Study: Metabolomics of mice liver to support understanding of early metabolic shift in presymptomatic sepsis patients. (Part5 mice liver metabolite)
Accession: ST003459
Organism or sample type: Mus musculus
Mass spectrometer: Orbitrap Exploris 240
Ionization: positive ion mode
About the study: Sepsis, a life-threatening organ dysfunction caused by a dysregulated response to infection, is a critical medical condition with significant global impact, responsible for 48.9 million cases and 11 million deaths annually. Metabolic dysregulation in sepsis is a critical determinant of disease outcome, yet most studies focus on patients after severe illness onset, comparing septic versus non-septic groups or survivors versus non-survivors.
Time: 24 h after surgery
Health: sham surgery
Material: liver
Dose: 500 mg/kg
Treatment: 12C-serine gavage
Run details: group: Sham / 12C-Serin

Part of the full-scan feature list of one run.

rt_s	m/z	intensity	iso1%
383	659.605	3.1e5	-
383	319.140	3.0e5	-
383	389.559	3.0e5	54
383	346.180	2.9e5	-
383	492.288	2.8e5	-
383	617.137	2.7e5	-
383	659.353	2.3e5	-
383	287.137	2.1e5	-
383	261.144	2.0e5	-
383	762.063	1.9e5	103
383	583.835	1.5e5	-
383	386.737	1.5e5	-
383	540.663	1.4e6	88
383	272.186	9.9e5	-
383	632.304	7.9e5	-
383	333.156	6.0e5	-
383	516.319	5.5e5	97
383	128.131	4.1e5	-
383	253.165	4.1e5	-
383	810.492	2.6e5	99
383	511.631	1.5e5	117
383	774.476	1.5e5	-
383	717.683	1.3e5	-
384	576.827	6.0e5	57
384	591.326	4.1e5	-
384	627.954	4.1e5	-
384	379.221	3.9e5	-
384	784.941	3.5e5	-
384	384.887	3.5e5	77
384	784.691	3.4e5	68
384	628.154	3.2e5	-
384	756.418	3.1e5	75
384	393.746	2.3e5	-
384	529.802	2.2e5	-
384	784.440	2.1e5	-
384	806.850	2.0e5	-
384	421.281	1.4e5	-
384	567.314	1.2e5	-
385	149.074	5.6e5	-
385	202.084	4.8e5	-
